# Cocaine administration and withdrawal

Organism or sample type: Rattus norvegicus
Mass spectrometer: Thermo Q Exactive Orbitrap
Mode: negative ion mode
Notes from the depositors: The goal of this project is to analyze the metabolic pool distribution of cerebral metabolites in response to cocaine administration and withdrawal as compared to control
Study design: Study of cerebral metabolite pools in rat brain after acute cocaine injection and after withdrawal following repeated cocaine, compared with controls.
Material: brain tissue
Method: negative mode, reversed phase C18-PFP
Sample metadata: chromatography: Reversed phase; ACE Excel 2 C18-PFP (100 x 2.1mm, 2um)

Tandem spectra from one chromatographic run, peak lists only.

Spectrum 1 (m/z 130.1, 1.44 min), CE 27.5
'130.0': 100

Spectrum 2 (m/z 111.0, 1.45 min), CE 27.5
'110.9': 100

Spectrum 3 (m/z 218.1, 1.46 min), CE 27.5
'87.9': 100
'146.1': 8

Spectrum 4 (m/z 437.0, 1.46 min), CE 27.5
'218.2': 100

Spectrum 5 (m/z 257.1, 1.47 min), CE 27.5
'125.0': 100

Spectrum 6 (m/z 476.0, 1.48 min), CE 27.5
'218.1': 100
'283.2': 2

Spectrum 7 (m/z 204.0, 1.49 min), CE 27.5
'160.1': 100
'161.0': 3

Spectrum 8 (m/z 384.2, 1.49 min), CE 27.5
'124.1': 1
'128.9': 7
'134.1': 7
'135.0': 100
'135.9': 6
'176.0': 18
'176.9': 3
'185.9': 1
'188.0': 26
'188.9': 1
'248.0': 74
'249.0': 7
'254.1': 30
'255.1': 3
'269.0': 1
'282.9': 5
'339.1': 2
'340.2': 1

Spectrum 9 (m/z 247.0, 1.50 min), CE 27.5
'118.0': 100
'127.9': 52

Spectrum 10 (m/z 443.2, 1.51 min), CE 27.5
'270.2': 2
'272.1': 2
'282.1': 4
'284.1': 3
'314.2': 5
'326.1': 70
'327.1': 14
'339.1': 11
'340.2': 7
'355.2': 11
'356.3': 3
'357.2': 24
'358.3': 4
'381.2': 42
'382.1': 9
'383.2': 7
'384.1': 2
'397.2': 1
'399.1': 61
'400.1': 16
'401.2': 100
'402.2': 24
'425.1': 23
'426.2': 6

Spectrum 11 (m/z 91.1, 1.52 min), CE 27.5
'59.0': 7
'71.0': 10
'89.0': 5
'90.9': 100

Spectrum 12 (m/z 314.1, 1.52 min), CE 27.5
'152.0': 100

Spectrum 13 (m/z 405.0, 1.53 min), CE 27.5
'145.2': 23
'163.1': 9
'164.8': 45
'166.9': 17
'171.1': 10
'182.8': 80
'188.2': 12
'195.0': 7
'200.1': 27
'207.1': 10
'220.9': 15
'225.1': 100
'244.2': 11
'250.1': 12
'255.2': 13
'272.0': 21
'274.0': 8
'284.0': 9
'289.1': 20
'314.1': 58
'322.1': 29
'324.2': 30
'331.4': 12
'332.1': 11
'333.3': 75
'342.3': 29
'345.4': 7
'360.3': 11
'361.0': 54
'362.0': 16
'375.1': 42
'377.1': 7
'382.1': 24
'386.4': 56
'387.3': 80
'388.2': 51

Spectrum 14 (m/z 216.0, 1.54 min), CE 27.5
'79.9': 19
'80.9': 13
'95.8': 1
'136.1': 100
'137.1': 11
'143.0': 1
'153.2': 2
'155.0': 1
'170.9': 2
'172.0': 1
'173.0': 1
'186.1': 1
'197.1': 5
'216.1': 10

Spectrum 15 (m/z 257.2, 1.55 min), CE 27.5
'152.0': 5
'167.0': 100
'168.0': 7
'209.0': 6
'216.0': 2
'242.0': 1

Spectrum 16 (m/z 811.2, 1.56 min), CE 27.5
'405.1': 100

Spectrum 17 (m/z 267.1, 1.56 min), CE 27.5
'134.9': 100
'135.9': 3

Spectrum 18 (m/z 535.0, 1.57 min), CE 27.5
'267.1': 100

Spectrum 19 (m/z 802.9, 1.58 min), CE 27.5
'267.0': 66
'429.2': 1
'535.0': 100

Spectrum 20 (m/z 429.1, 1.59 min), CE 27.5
'134.9': 100
'135.9': 3

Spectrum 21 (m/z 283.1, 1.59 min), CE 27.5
'151.0': 100
'152.0': 3

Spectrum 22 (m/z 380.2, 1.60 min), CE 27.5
'112.9': 1
'143.0': 1
'146.1': 3
'179.0': 2
'200.1': 2
'251.1': 1
'263.1': 5
'290.1': 3
'308.1': 100
'309.2': 13
'362.1': 20
'363.1': 4

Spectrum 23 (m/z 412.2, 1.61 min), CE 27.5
'128.0': 8
'134.9': 33
'283.0': 100
'284.1': 3

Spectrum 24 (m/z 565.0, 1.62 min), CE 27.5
'282.1': 100

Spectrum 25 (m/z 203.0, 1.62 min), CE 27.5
'79.9': 1
'80.9': 1
'97.0': 4
'121.0': 4
'123.0': 47
'123.9': 4
'172.9': 100
'173.9': 7
'203.0': 9

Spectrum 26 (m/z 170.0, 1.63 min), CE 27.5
'57.9': 3
'66.9': 15
'100.1': 1
'108.0': 3
'122.9': 1
'125.5': 24
'126.1': 52
'128.0': 100
'142.1': 11
'148.0': 5
'151.0': 4
'170.0': 3

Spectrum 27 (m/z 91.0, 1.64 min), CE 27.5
'59.0': 6
'71.0': 10
'88.9': 5
'91.0': 100

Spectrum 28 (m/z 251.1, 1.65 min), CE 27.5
'121.0': 33
'122.1': 2
'128.0': 5
'134.9': 100
'136.0': 6
'160.9': 5
'178.6': 3
'206.1': 3
'207.2': 2
'232.0': 2
'233.1': 6

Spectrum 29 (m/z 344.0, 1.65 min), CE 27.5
'151.0': 1
'190.0': 37
'234.0': 7
'245.0': 2
'258.1': 3
'282.1': 22
'285.2': 5
'300.1': 100
'301.3': 1
'302.1': 7
'303.1': 1
'326.1': 6

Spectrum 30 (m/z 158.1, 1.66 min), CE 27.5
'114.0': 1
'116.0': 100
'138.9': 1
'158.1': 13

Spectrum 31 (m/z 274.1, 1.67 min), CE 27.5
'173.1': 11
'230.1': 100

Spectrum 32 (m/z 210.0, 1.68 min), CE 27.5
'192.1': 100

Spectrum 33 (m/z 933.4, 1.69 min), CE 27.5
'743.4': 6
'744.4': 3
'761.4': 3
'762.5': 1
'840.5': 1
'841.3': 2
'897.4': 5
'898.4': 3
'915.5': 100
'916.4': 39

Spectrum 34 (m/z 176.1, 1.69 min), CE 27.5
'129.1': 1
'130.9': 1
'132.0': 1
'133.0': 1
'146.8': 1
'148.1': 5
'157.0': 1
'176.0': 100

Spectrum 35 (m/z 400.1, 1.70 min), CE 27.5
'194.0': 100
'195.2': 5
'238.1': 23
'239.1': 1
'339.3': 1
'355.1': 2
'356.1': 62
'357.2': 3
'381.5': 1
'382.2': 3

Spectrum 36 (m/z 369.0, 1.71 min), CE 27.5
'144.0': 1
'158.0': 3
'169.1': 10
'174.0': 2
'180.2': 2
'181.1': 20
'199.1': 62
'202.0': 61
'211.1': 8
'213.1': 2
'217.1': 4
'229.1': 2
'231.1': 3
'241.0': 5
'243.1': 66
'249.1': 19
'261.1': 43
'261.9': 1
'270.1': 1
'271.1': 19
'273.2': 1
'279.1': 23
'289.1': 5
'291.0': 1
'296.1': 12
'307.1': 7
'309.1': 8
'350.9': 5
'352.0': 100

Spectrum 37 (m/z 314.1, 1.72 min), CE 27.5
'270.1': 100

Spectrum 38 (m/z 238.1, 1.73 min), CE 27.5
'194.0': 100

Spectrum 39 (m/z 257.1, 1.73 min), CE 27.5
'73.9': 2
'100.0': 6
'123.9': 11
'125.0': 100
'132.0': 1
'137.1': 8
'139.1': 5
'142.0': 3
'167.0': 20
'176.1': 1
'181.0': 2
'184.0': 1
'194.1': 11
'195.0': 2
'196.1': 15
'199.1': 2
'201.1': 2
'212.0': 5
'213.1': 2
'214.2': 17
'238.1': 37
'239.1': 7
'240.2': 41

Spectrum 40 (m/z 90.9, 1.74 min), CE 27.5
'59.0': 5
'71.0': 8
'88.9': 5
'91.0': 100
